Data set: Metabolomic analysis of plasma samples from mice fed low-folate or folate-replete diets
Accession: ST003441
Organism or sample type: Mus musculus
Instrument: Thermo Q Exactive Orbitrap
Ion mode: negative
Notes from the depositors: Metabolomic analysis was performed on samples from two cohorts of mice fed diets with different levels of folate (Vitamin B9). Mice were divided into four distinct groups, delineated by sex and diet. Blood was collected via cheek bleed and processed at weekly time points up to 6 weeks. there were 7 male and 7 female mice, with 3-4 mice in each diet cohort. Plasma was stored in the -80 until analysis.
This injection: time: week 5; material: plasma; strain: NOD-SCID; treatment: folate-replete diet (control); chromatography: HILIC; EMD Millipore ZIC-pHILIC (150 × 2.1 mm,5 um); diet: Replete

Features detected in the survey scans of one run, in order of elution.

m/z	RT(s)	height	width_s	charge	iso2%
154.050	451	3.3e4	26	-	-
199.955	451	2.6e4	88	-	-
850.571	452	3.4e4	25	-	-
850.906	454	8.6e4	31	2	-
249.008	454	4.9e4	20	-	-
869.819	454	4.7e4	9	-	-
215.104	454	3.6e4	24	-	-
876.923	454	3.4e4	29	-	-
187.109	455	2.3e5	13	-	-
966.579	455	1.1e5	21	-	-
869.920	455	7.4e4	18	-	-
729.059	455	6.6e4	25	-	-
317.113	455	4.7e4	7	-	-
306.077	455	3.5e4	74	-	-
376.072	456	1.7e5	14	1	-
151.062	456	1.5e5	12	-	-
966.911	456	5.5e4	34	-	-
271.094	456	5.3e4	21	-	-
215.141	456	3.7e4	9	-	-
729.632	457	3.4e4	27	-	-
308.014	458	8.7e4	20	-	-
333.013	458	5.7e4	12	-	-
227.093	458	5.6e4	141	-	-
349.152	458	5.3e4	13	-	-
159.030	458	4.8e4	19	-	-
871.129	458	3.9e4	12	-	-
461.978	458	3.4e4	17	-	-
858.530	458	3.3e4	43	-	-
871.272	458	3.1e4	9	-	-
219.099	458	3.0e4	26	-	-
153.067	458	3.0e4	51	-	-
210.078	458	2.8e4	28	-	-
243.045	458	2.6e4	14	-	-
269.115	459	2.5e5	14	1	-
258.016	459	5.5e4	19	-	-
966.243	459	5.3e4	25	-	-
861.557	459	3.5e4	75	-	-
228.050	459	3.2e4	17	-	-
380.907	459	3.2e4	56	-	-
218.023	461	1.1e5	17	-	-
966.689	461	7.4e4	25	-	-
369.111	461	7.2e4	20	-	-
409.125	461	6.0e4	12	-	-
421.080	461	6.0e4	13	-	-
243.088	461	5.7e4	115	-	-
308.082	461	5.0e4	17	-	-
604.240	461	3.5e4	9	-	-
323.988	461	3.4e4	17	-	-
362.019	461	3.2e4	11	-	-
342.168	461	3.1e4	23	-	-
336.022	461	3.1e4	13	-	-
302.137	461	3.0e4	15	-	-
586.180	461	2.7e4	7	-	-
328.156	461	2.7e4	29	-	-
318.041	461	2.7e4	17	-	-
212.076	462	2.3e5	17	1	-
405.105	462	1.5e5	14	1	-
401.183	462	1.4e5	14	-	-
399.098	462	1.3e5	12	-	-
432.010	462	1.1e5	17	1	-
217.120	462	1.0e5	11	-	-
165.093	462	8.7e4	161	-	-
119.050	462	8.2e4	12	-	-
252.069	462	7.9e4	18	-	-
403.178	462	7.9e4	12	-	-
415.133	462	7.9e4	13	-	-
342.044	462	4.4e4	14	-	-
172.071	462	4.1e4	14	-	-
427.087	462	4.0e4	12	-	-
242.104	462	4.0e4	132	-	-
384.001	462	3.9e4	9	-	-
341.162	462	3.8e4	9	-	-
442.037	462	3.7e4	14	-	-
363.057	462	3.4e4	15	-	-
392.147	462	3.3e4	12	-	-
440.874	462	3.3e4	70	-	-
116.080	462	3.0e4	59	-	-
751.647	462	2.8e4	27	-	-
211.073	462	2.7e4	8	-	-
120.997	462	2.5e4	27	-	-
189.091	463	1.9e5	13	-	-
168.078	463	1.8e5	13	-	-
163.041	463	1.4e5	14	-	-
594.212	463	6.6e4	9	-	-
870.019	463	5.6e4	11	-	-
302.056	463	4.6e4	13	-	-
372.095	463	3.7e4	12	-	-
431.107	463	3.4e4	12	-	-
280.028	463	2.9e4	23	-	-
265.075	463	2.6e4	9	-	-
242.042	464	2.4e5	19	-	-
208.994	464	1.3e5	13	-	-
966.355	464	1.0e5	7	-	-
414.000	464	9.1e4	14	-	-
215.093	464	8.9e4	48	-	-
966.467	464	8.1e4	23	-	-
285.975	464	4.3e4	12	-	-
364.949	464	3.9e4	8	-	-
311.115	464	3.6e4	67	-	-
231.088	464	3.4e4	112	-	-
